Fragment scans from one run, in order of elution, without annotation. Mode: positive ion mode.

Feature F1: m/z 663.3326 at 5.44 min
<mz>663.3345 661.4004 227.1276 475.2253 184.0718 660.3793 250.1139 373.2212 125.0949 630.3353 477.3245 321.2088 101.0603 226.1647 275.2030 130.0371 437.2132 125.0801 659.8690 105.0712 249.1063 335.2072 440.2267 249.2646 476.2317 619.3314 169.1048 491.3385 583.6251 158.0830 293.2156 359.1688 512.3339 567.3872 660.8438 239.2184</mz>
<intensity>999 229 121 100 89 85 64 62 61 61 60 58 57 55 55 54 52 48 47 46 45 45 45 44 42 41 40 40 40 39 38 38 38 38 38 37</intensity>

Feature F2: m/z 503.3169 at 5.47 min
<mz>503.3183 501.3194 500.2930 141.0917 133.0902 219.1736 324.2639 145.0162 500.5790 137.0915 192.1137 215.1738 155.1123 240.1315 341.6856 353.1950 151.1105 270.1376 421.2944 160.1181 210.9693 299.1692 484.3611 217.1519 225.1098 255.1162 335.1001 425.3380 500.7447 131.0864 171.1355 275.2340 349.2015 447.0374 116.9921 173.0969</mz>
<intensity>999 204 132 105 95 86 74 61 58 56 56 56 54 54 54 54 53 53 53 49 49 49 49 47 47 47 47 47 47 46 46 46 46 46 44 44</intensity>

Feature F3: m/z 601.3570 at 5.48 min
<mz>599.3412 601.3571 599.3776 227.1269 415.2317 397.2247 585.3275 583.3511 189.1120 598.3271 133.1006 415.2603 228.1364 109.1045 598.3604 111.0817 97.1041 201.1124 405.2104 155.1098 187.1318 413.2495 562.3113 125.0944 396.6935 338.2722 414.2590 586.3249 135.1214 441.2493 347.1926 242.1580 279.2261 584.3167 587.3911 207.0538</mz>
<intensity>999 891 855 752 577 540 540 484 469 469 438 407 397 350 350 340 309 258 258 242 237 232 227 221 211 201 201 190 185 185 180 175 175 175 175 170</intensity>

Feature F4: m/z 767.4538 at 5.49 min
<mz>767.4556 765.4213 765.4622 764.4396 199.1290 763.9516 763.4700 579.3340 763.4356 215.1319 365.1933 173.1176 229.1511 765.5490 153.0928 756.9446 227.1304 213.1082 119.0875 405.1765 353.2220 533.3194 764.7592 219.1059 365.1656 421.1952 437.2542 511.3253 222.0780 607.3569 684.0328 174.0775 438.2136 187.0945 254.1467 314.6885</mz>
<intensity>999 326 288 170 154 139 138 129 128 113 110 97 95 95 87 79 77 74 70 69 62 62 62 59 59 59 59 59 57 57 57 56 56 54 54 54</intensity>

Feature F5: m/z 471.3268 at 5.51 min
<mz>471.3286 469.3177 321.2420 247.1465 387.1154 468.2975 135.0779 143.0726 211.1518 203.0618 387.1442 453.3007 119.0870 207.1135 295.2414 151.1124 405.1652 425.3009 251.1735 469.2227 266.1697 428.1796 446.0452 89.0603 400.1591 213.1156 273.1487 322.2375 435.7874 168.1107 243.1097 255.2271 288.1939 201.1254 468.7335 280.1614</mz>
<intensity>999 249 52 40 37 37 36 36 36 33 33 33 32 32 32 31 31 31 30 30 29 29 29 28 28 27 27 27 27 26 26 26 26 25 25 24</intensity>

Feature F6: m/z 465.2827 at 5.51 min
<mz>465.2795 463.2722 129.0898 125.0972 331.1839 427.3593 445.3133 278.2018 135.1063 377.1974 145.1078 181.1426 222.1528 211.2022 290.2075 427.2232 339.2735 233.0698 319.2320 395.2531 151.0714 243.0885 273.0989 325.6674 354.2280 372.1903 240.0537 265.0737 311.1953 327.2360 439.2379 291.1864 337.1726 339.2487 437.1755 89.0602</mz>
<intensity>999 123 81 79 79 71 67 65 63 61 59 59 59 57 57 57 55 54 54 54 52 52 50 50 50 50 48 48 48 48 48 46 46 46 46 44</intensity>

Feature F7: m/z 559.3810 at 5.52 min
<mz>559.3828 557.3641 556.3438 555.3524 125.0944 407.2422 245.1388 133.0872 147.1136 121.1004 175.1367 379.2057 187.1006 431.2245 325.2642 379.2501 557.2604 555.8449 188.0085 387.2060 415.2341 547.7224 155.1260 257.0835 295.1886 413.3688 433.2023 509.6574 536.7629 557.2310 492.2184 543.3135 164.1013 177.1618 319.2412 321.2332</mz>
<intensity>999 295 36 31 30 29 26 26 25 24 23 23 22 22 22 21 21 21 20 20 20 20 19 19 19 19 19 19 19 19 19 19 18 18 18 18</intensity>

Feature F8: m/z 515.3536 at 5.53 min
<mz>515.3524 513.3457 513.3036 513.2864 512.3315 512.2975 485.1846 245.1449 398.3545 415.2811 439.2758 494.1898 497.3029 343.2181 225.0306 400.2039 133.0827 155.1091 479.2626 173.0943 192.1485 219.1333 241.1022 247.1312 319.2274 347.1272 376.1517 385.2241 479.7341 123.1150 124.0731 141.0924 237.1673 421.7234 513.7432 187.0848</mz>
<intensity>999 190 73 67 59 57 31 29 28 28 28 28 28 28 27 27 26 26 26 25 25 25 24 24 24 24 24 24 24 23 23 23 23 23 23 22</intensity>

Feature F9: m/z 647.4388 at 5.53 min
<mz>647.4293 645.3834 645.4197 259.1682 644.4376 645.9074 171.1400 644.4673 612.3943 199.1436 191.1056 215.1277 133.0844 101.0585 213.1484 357.2205 613.2230 109.1020 255.9409 435.2679 427.1849 644.3973 644.8609 242.1042 567.3040 643.9977 191.0645 425.2563 519.2498 153.1303 170.1074 227.0553 526.3400 215.1727 594.3752 615.3389</mz>
<intensity>999 335 303 160 86 84 76 76 73 70 68 67 64 61 61 61 61 58 58 58 56 56 56 54 54 54 53 53 53 51 51 51 51 50 50 48</intensity>

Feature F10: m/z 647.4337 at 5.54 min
<mz>647.4326 645.4080 259.1730 644.4061 319.2239 645.3273 260.1484 215.1250 405.2599 275.2074 626.3595 567.8053 133.0908 199.1374 333.2057 319.0815 377.2254 627.3754 201.1146 288.2089 188.0842 203.1299 339.2125 601.2628 90.0560 337.1040 644.0074 353.1545 155.1088 610.3696 612.8617 149.0945 456.2772 564.3395 249.1464 333.1846</mz>
<intensity>999 313 305 205 135 121 65 62 62 61 59 58 56 56 56 55 55 55 54 52 51 51 51 49 48 48 48 47 45 45 45 44 44 44 42 42</intensity>

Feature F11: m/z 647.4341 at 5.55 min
<mz>647.4329 645.4150 259.1666 644.3564 644.4155 645.3426 644.0105 417.2385 432.2899 269.0991 185.1111 209.1541 263.1019 119.0837 457.2632 546.3353 121.0993 105.0622 141.0912 327.1707 331.1770 458.7360 269.1229 345.2522 441.2949 597.3585 640.3839 645.8336 181.0508 225.1465 634.3693 101.0751 151.0708 214.1374 249.1888 277.1322</mz>
<intensity>999 480 346 163 141 108 102 82 78 76 71 71 70 68 66 66 63 61 61 61 61 61 59 59 59 59 59 59 57 57 57 56 56 56 56 56</intensity>

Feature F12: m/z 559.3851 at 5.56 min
<mz>559.3795 557.3581 440.8037 402.2130 227.1247 556.3608 556.3308 415.2295 350.1999 400.2307 125.0950 121.1032 481.2350 321.2368 319.2331 369.2774 122.0980 171.1067 291.1990 307.2605 177.0798 401.2133 243.1230 281.1974 557.2938 387.2828 527.2585 199.1306 223.1656 540.6136 541.2472 551.6577 123.0778 250.1563 523.3304 233.1480</mz>
<intensity>999 523 147 86 84 79 74 73 71 70 66 61 61 60 56 54 51 50 50 49 47 46 44 44 44 43 43 41 41 41 41 41 40 40 40 39</intensity>

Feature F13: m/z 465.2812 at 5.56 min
<mz>465.2784 419.1855 463.2697 445.2710 295.2273 248.1758 463.3063 386.2090 135.0659 155.1161 187.1114 247.1370 109.0701 353.1631 261.1317 283.1849 347.1748 129.0905 305.1494 279.1392 103.0390 277.2046 426.2246 107.0857 125.1226 189.1237 91.0581 188.1507 253.1896 259.1257 349.1667 177.1205 245.2110 317.1400 338.0488 204.1453</mz>
<intensity>999 278 268 148 137 131 124 121 111 111 111 111 107 107 104 101 101 97 97 94 90 90 90 87 87 87 84 84 84 84 84 80 80 80 80 77</intensity>

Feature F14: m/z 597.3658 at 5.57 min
<mz>597.3577 595.3439 594.3239 337.2725 325.2753 595.2997 445.2428 579.3060 283.1539 137.0934 594.3732 219.1017 83.0511 559.3858 221.1516 197.1921 162.1031 185.1260 421.3375 577.3882 161.1017 447.0829 305.2455 435.2293 123.1147 165.1334 167.1155 425.3073 539.2857 233.1170 288.1582 155.1264 215.1384 243.1115 341.1219 341.2837</mz>
<intensity>999 478 290 274 253 237 213 210 194 188 160 136 133 126 123 117 114 111 111 111 108 105 102 102 99 99 99 99 99 96 96 92 92 92 92 92</intensity>

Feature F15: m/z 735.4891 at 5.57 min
<mz>735.4927 733.4675 733.4162 732.4266 733.3672 215.1254 732.9219 733.9049 133.1056 199.1307 732.8835 218.1485 153.1276 173.1301 327.2072 321.2434 239.1655 714.4800 664.3826 246.0644 323.2477 357.1200 547.3762 245.1877 393.2520 419.2526 421.2499 489.3038 712.4750 165.0829 611.3549 170.1522 287.1906 509.3531 533.3492 639.9545</mz>
<intensity>999 343 274 250 200 181 162 122 119 98 98 95 93 93 93 91 88 86 83 81 81 81 81 79 79 79 79 79 79 76 76 74 74 74 74 74</intensity>

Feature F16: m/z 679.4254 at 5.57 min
<mz>679.4160 677.3594 677.4183 491.3166 676.3809 327.2593 329.1973 675.8585 676.9113 251.1318 215.1279 379.2340 658.3799 313.1663 675.7095 123.1151 477.2859 492.3168 675.4431 543.2816 81.0696 468.2519 559.3752 189.1200 551.3322 609.4140 245.1872 177.1088 271.1237 317.1316 320.2329 372.3315 185.1190 311.2005 397.2334 494.2801</mz>
<intensity>999 380 298 222 206 114 114 95 95 88 76 73 73 71 71 69 69 69 69 62 61 61 59 57 57 57 54 52 52 52 52 52 50 50 50 50</intensity>

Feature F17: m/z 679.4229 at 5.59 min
<mz>679.4167 677.3547 676.3824 215.1272 184.0694 187.1354 676.8970 189.0933 227.1255 663.3474 415.1969 133.0867 661.4181 359.1920 407.2438 491.3048 338.2175 499.9642 240.1268 503.2964 663.4405 393.2102 469.2399 667.8705 87.0434 311.1620 454.2325 625.3463 223.1080 293.2116 315.1524 669.3643 676.4506 303.1633 176.1274 620.3917</mz>
<intensity>999 515 176 104 91 57 55 53 51 48 47 45 44 42 41 41 40 39 38 38 38 37 37 37 36 36 35 35 35 35 35 35 35 34 33 33</intensity>

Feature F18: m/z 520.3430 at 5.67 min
<mz>184.0737 520.3365 517.3149 517.8303 517.3563 518.3218 89.0586 185.0771 104.1043 151.1461 159.1138 513.6523 485.3345 243.1769 507.3880 218.0351 518.2548 134.1048 145.0995 371.2614 455.2051 518.7936 135.1180 509.3541 81.0695 189.0890 305.1698 309.1932 382.1970 517.2094 200.0666 277.0963 319.2920 157.1055 189.1627 359.2594</mz>
<intensity>999 430 114 97 86 84 68 68 58 48 45 45 41 38 35 34 34 31 31 31 30 30 29 29 28 28 28 28 28 28 27 27 27 26 26 26</intensity>

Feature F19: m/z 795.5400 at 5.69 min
<mz>795.5488 793.5268 792.5032 791.5128 791.4587 793.4586 792.9689 793.9682 793.4323 199.1299 791.4086 792.4432 791.9457 125.0985 173.1184 189.1187 764.3701 227.1284 358.3026 389.2282 705.9337 315.2276 163.1470 200.1502 267.0752 509.1736 619.3463 760.4849 249.1176 521.3564 583.3561 172.1463 237.0755 259.2302 413.2459 482.2969</mz>
<intensity>999 257 222 207 193 191 180 176 170 141 104 102 99 95 85 83 79 73 73 73 73 70 64 64 64 64 64 64 62 62 62 60 60 60 60 60</intensity>

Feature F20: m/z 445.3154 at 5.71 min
<mz>445.3134 419.1801 437.1866 443.3335 401.1567 220.9706 420.1826 438.1866 143.0884 443.2983 249.1440 171.0941 287.1755 195.1199 443.2302 375.2098 399.8590 409.3441 145.0972 147.1178 213.1632 250.1359 292.1675 327.2531 338.2234 228.1672 277.0989 153.1231 188.0549 255.0784 263.2346 364.3100 442.1843 105.0687 318.1454 411.2996</mz>
<intensity>999 156 110 75 62 61 54 53 50 50 47 45 44 43 43 39 39 39 38 35 35 35 35 34 34 33 32 31 30 30 30 30 30 29 29 29</intensity>

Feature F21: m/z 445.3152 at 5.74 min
<mz>445.3159 419.1761 437.1863 401.1668 431.3499 420.1759 277.0078 305.2317 220.9690 367.1920 442.2016 428.3332 155.1505 275.1786 183.1155 135.0829 364.2900 369.2218 137.1298 425.3370 125.1039 333.1600 375.1696 384.1649 424.1946 439.1741 187.1373 263.0839 331.1925 394.1891 211.0826 393.3184 202.9771 337.2253 81.0672 133.0990</mz>
<intensity>999 117 67 59 58 56 54 53 47 47 47 44 42 42 41 39 38 38 37 36 35 35 35 35 35 35 34 34 34 34 32 32 30 30 29 29</intensity>

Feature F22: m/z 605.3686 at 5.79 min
<mz>605.3711 603.4020 603.3413 602.3681 307.2657 308.2723 175.1025 133.0854 602.8660 89.0591 177.1118 586.3827 603.2908 338.2685 293.2113 444.3344 562.4255 546.2991 569.4475 585.3759 601.3561 295.1097 315.1684 505.3255 319.2193 322.2453 387.2098 333.1950 448.2699 289.1157 527.3939 586.7919 593.8850 122.1160 347.1871 424.3421</mz>
<intensity>999 531 348 310 262 126 124 117 100 95 88 86 86 81 77 74 74 71 71 69 69 67 67 67 64 64 64 62 62 60 60 60 60 59 59 59</intensity>

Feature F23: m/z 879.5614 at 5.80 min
<mz>879.5693 876.5216 877.5551 781.5204 877.4832 875.4704 133.0891 363.1462 876.5906 316.2888 291.1971 433.1735 537.2755 171.1371 454.7269 696.4304 217.1952 273.1883 287.1973 754.4766 862.5759 875.6017 184.0822 486.3203 157.1061 288.1148 877.4183 85.0962 387.3028 621.3640 870.8035 875.6381 877.9803 196.1187 216.0368 255.1169</mz>
<intensity>999 126 122 113 112 71 59 54 53 50 49 49 47 46 46 44 42 42 42 42 42 42 41 41 39 39 38 37 37 37 37 37 37 36 36 36</intensity>

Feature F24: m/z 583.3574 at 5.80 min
<mz>583.3558 581.3685 581.3311 307.2631 580.8392 580.3507 177.1095 265.1026 263.2570 133.0880 123.1171 429.2082 379.7346 563.3718 153.1264 281.2476 207.1162 172.0888 275.2065 308.1817 565.3308 395.2791 455.0442 393.2500 571.6569 143.0844 265.0436 177.1296 344.1638 563.3169 109.0978 141.0840 466.8033 293.1864 457.0033 563.8918</mz>
<intensity>999 336 195 180 139 130 120 113 98 84 82 72 71 67 66 64 62 59 59 57 57 56 56 54 54 52 52 51 51 51 49 49 49 48 48 48</intensity>

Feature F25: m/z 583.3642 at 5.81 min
<mz>583.3581 580.3530 581.3323 581.8432 307.2708 264.1313 319.2301 558.0224 177.1256 133.0880 149.1314 565.3834 580.3175 580.8614 215.1305 158.0637 569.3342 360.1847 89.0616 167.1055 75.0413 525.2494 188.0910 211.0991 265.1571 279.2416 125.0922 131.0847 231.1366 510.2969 579.9927 218.1162 305.1802 199.1729 563.3598</mz>
<intensity>999 303 251 189 104 95 91 89 87 83 83 81 79 79 77 75 75 73 69 69 67 67 64 64 64 64 62 62 62 60 60 58 58 56 56</intensity>

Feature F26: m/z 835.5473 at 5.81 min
<mz>835.5417 737.5003 833.4699 307.2560 833.5089 831.4614 833.4216 832.5010 215.1279 171.1386 738.5162 814.4791 191.1080 443.3031 234.1327 200.0316 371.1618 595.3480 831.3988 389.3166 263.1857 361.2313 89.0558 321.1168 481.7277 490.2569 666.3160 729.4226 832.9855 403.2326 825.2696 832.2329 135.0864 518.2216 497.2809 698.8136</mz>
<intensity>999 190 149 124 113 83 76 63 61 60 58 58 57 57 54 47 47 47 46 44 42 42 41 41 41 41 41 41 41 40 40 40 39 39 37 37</intensity>

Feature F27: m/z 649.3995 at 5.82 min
<mz>649.3990 647.3422 647.3787 646.9081 646.3900 133.0868 647.4388 307.2604 647.8734 646.4476 171.1357 351.2230 629.4102 243.1561 477.3111 333.1258 637.4012 221.1499 409.2617 629.3860 361.1892 451.2195 645.8806 619.3679 215.1330 357.1911 405.2294 137.0927 335.6754 385.1761 495.2626 636.3237 199.1336 237.1319 425.2173 539.2871</mz>
<intensity>999 470 293 250 247 230 201 184 177 150 143 143 121 119 119 116 109 107 107 104 99 97 92 90 87 87 85 82 82 82 82 82 80 80 80 80</intensity>

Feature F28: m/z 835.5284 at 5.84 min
<mz>835.5360 737.4971 833.4717 833.5204 832.4926 307.2597 831.4811 833.5821 184.0731 833.9854 464.0282 832.8101 822.4488 99.0784 215.1171 516.3273 257.1544 758.9694 771.6810 812.4969 580.3094 726.4011 199.1372 439.1815 491.3318 573.3493 732.4363 831.5497 137.0589 201.1436 374.2237 832.9498 133.0846 241.1195 515.6096 832.0104</mz>
<intensity>999 251 227 176 121 78 78 78 69 64 63 61 58 55 55 55 54 54 54 54 51 51 49 49 49 49 49 49 48 48 48 48 46 46 46 46</intensity>

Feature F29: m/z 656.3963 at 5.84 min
<mz>656.3878 654.3544 653.3917 561.3904 225.1306 227.1414 135.1195 593.3209 494.3450 184.0717 163.1470 453.2461 495.2741 535.9836 161.1294 217.1075 307.2542 379.2239 603.3376 155.1056 203.1023 483.2552 411.2679 469.3225 350.1626 420.2611 653.8756 167.1148 215.0883 505.2939 559.2695 562.4006 121.0585 147.0814 269.2138 290.1444</mz>
<intensity>999 402 287 209 165 162 156 139 133 127 122 122 122 116 110 110 110 110 110 107 107 107 104 101 98 98 98 96 96 93 93 93 90 90 90 90</intensity>

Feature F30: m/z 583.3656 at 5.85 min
<mz>581.3387 133.0844 107.0877 401.1606 281.2460 371.2405 123.0852 309.2711 261.1223 334.1099 575.9537 171.0800 178.0907 236.1260 99.0463 199.1264 277.0977 566.3655 572.3511 121.0634 230.0821 428.7701 247.0222 317.2058 369.6761 377.7273 416.1693 83.0517 191.1279 305.1565 168.1366 193.1229 209.1084</mz>
<intensity>999 294 284 247 221 216 205 205 200 200 200 194 194 189 184 184 184 184 184 179 179 179 173 173 173 173 173 163 163 163 158 158 158</intensity>

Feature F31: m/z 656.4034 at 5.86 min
<mz>656.3942 653.3633 561.3969 654.3850 97.0998 184.1364 335.2029 641.3948 131.0847 539.3494 469.3302 623.4316 143.1001 385.1766 635.3200 641.4247 177.1206 365.2706 99.0438 163.1134 248.1150 109.0730 207.2214 347.1985 449.3179 557.3440 642.4428 295.2178 373.2262 426.1947 564.3604 654.8191 133.0861 209.1100 252.2114 654.8800</mz>
<intensity>999 359 265 218 191 188 188 174 168 164 158 158 151 151 151 148 144 144 141 131 127 124 124 124 124 124 124 121 121 121 114 114 111 111 111 111</intensity>

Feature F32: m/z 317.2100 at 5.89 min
<mz>317.2108 107.0860 255.2369 109.1053 239.2462 299.1686 199.0269 97.0640 163.1561 273.1674 301.2036 137.1293 180.0408 145.1015 159.0786 189.1268 237.1393 259.0975 95.0831 161.1364 187.1427 221.2263 84.9612 281.1714 298.2126 119.0875 233.9354 255.2037 215.1426 245.2285 315.1651 106.0887 151.0290 171.0375 271.1230 275.1270</mz>
<intensity>999 129 129 96 94 89 74 71 68 63 63 61 61 58 58 58 58 58 56 56 56 56 53 53 53 51 51 51 48 48 48 46 46 46 46 46</intensity>

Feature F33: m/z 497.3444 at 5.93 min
<mz>497.3441 184.0729 495.3263 494.3023 446.2876 107.0832 494.2494 451.2002 494.8010 307.2598 494.3517 495.2655 127.0523 495.8016 90.0630 209.1267 166.0942 433.1843 165.1268 190.0560 409.7630 221.1573 226.1455 325.2015 455.3449 416.4055 406.7482 104.0421 131.0860 219.1733 424.7231 431.3410 155.1053 167.1453 110.1060 113.1383</mz>
<intensity>999 121 104 59 50 34 31 30 27 27 27 20 19 17 16 16 15 15 15 15 15 14 14 14 14 14 13 13 13 13 13 13 12 12 12 12</intensity>

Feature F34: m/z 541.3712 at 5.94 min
<mz>541.3706 539.3207 538.3281 538.8198 490.3119 539.8270 454.2515 267.1599 383.2141 111.0798 193.1223 133.1038 239.1414 277.2221 279.2307 485.3651 186.1173 271.0595 527.3329 184.1404 384.2166 91.0533 93.0674 183.1158 307.2659 399.2016 506.3186 539.7526 319.2306 498.3023 503.3141 86.0661 166.1704 315.1383 467.1873 99.0797</mz>
<intensity>999 235 150 59 29 28 27 25 25 24 23 21 21 21 20 20 18 18 18 17 17 16 16 16 16 16 16 16 16 16 16 15 15 15 15 14</intensity>

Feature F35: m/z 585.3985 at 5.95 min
<mz>585.3948 582.3572 583.3605 582.8472 323.2616 307.2659 583.8514 317.2127 271.1502 293.2098 177.1236 134.0884 89.0576 133.0873 99.0460 229.1814 361.2464 472.3667 327.1858 409.1504 403.3027 433.1966 167.0742 291.1934 319.2046 367.1831 81.0679 212.1097 440.7912 503.2010 565.3532 254.1404 436.2063 145.0856 210.1642 581.8952</mz>
<intensity>999 257 188 165 101 86 75 65 46 39 38 32 31 30 28 28 28 28 24 24 23 23 22 22 22 22 22 21 21 21 21 20 20 20 20 20</intensity>

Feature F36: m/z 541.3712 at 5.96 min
<mz>541.3720 539.3344 538.3401 133.0866 538.8251 307.2606 539.8242 279.2326 362.2174 371.2488 346.2067 415.2267 524.3307 131.0827 323.2594 213.1119 423.2754 463.7355 490.8116 395.1932 490.8625 245.1369 537.3853 137.1031 151.1134 523.2662 523.3115 107.0814 125.0968 149.0852 201.1196 216.1966 318.1488 317.0833 438.2271 184.0836</mz>
<intensity>999 159 94 89 53 41 37 30 30 26 25 24 24 23 23 22 21 21 21 20 20 19 19 19 19 19 19 18 18 18 18 18 17 17 17 16</intensity>

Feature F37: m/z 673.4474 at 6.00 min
<mz>673.4488 671.4052 670.4148 670.9075 215.1267 671.4635 485.3187 671.8959 355.2334 407.2943 133.0916 323.2619 653.4102 173.1375 655.4038 669.3696 369.2704 468.3228 109.0999 177.1148 651.8868 293.2024 469.3181 656.3896 670.7131 377.2283 637.4072 337.2088 106.0913 145.0996 351.2537 123.0420 188.1514 657.4291 89.0596 119.0824</mz>
<intensity>999 184 168 113 95 83 72 48 47 47 42 40 40 39 38 37 37 36 35 35 35 34 34 34 33 31 31 31 29 29 29 29 29 29 28 28</intensity>

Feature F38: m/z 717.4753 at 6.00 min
<mz>717.4773 715.4247 714.4608 715.3921 714.9232 155.1045 227.1265 221.1469 521.3925 697.3661 423.2701 189.1065 688.9544 713.4398 650.0399 714.3835 715.3389 559.3992 207.0612 514.0306 294.1747 307.2604 157.0826 372.2523 387.2432 588.2980 678.4139 145.0908 337.2356 423.2184 493.2353 554.1117 189.0543 249.1527 295.6951 339.2149</mz>
<intensity>999 220 166 147 81 68 67 57 57 57 54 53 53 53 52 52 52 50 49 49 48 47 45 45 45 45 44 43 43 40 40 40 39 39 39 39</intensity>

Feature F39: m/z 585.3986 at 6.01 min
<mz>585.3987 582.3528 583.3633 582.8442 307.2613 317.2076 323.2614 133.0866 89.0614 529.3676 263.1882 308.2665 373.2027 583.8441 448.1018 227.1628 565.8635 179.1144 339.2192 415.2270 85.0501 159.1135 311.1935 180.1398 215.1267 164.9702 329.2349 530.3344 583.2802 239.0848 257.2004 342.2994 541.1840 289.1185 327.1805 351.1950</mz>
<intensity>999 73 71 70 48 41 34 27 21 20 19 19 19 19 18 17 16 16 16 16 15 15 14 14 14 13 13 13 13 13 13 13 13 12 12 12</intensity>

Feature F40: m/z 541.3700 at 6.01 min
<mz>541.3708 539.3523 538.3186 539.3195 538.8284 357.2265 189.1209 485.3490 521.3486 165.1587 81.0707 93.0717 135.1198 144.0884 215.1413 307.2560 97.0987 125.0607 211.1314 462.8081 538.9150 187.1299 199.1221 233.2360 289.2744 311.2758 321.1744 386.2176 193.1228 385.2054 523.3463 133.0887 205.1614 218.0784 366.1272 193.1515</mz>
<intensity>999 109 74 64 37 24 19 19 16 15 15 15 14 14 14 14 13 13 13 13 13 12 12 12 12 12 12 12 12 12 12 12 12 12 12 11</intensity>
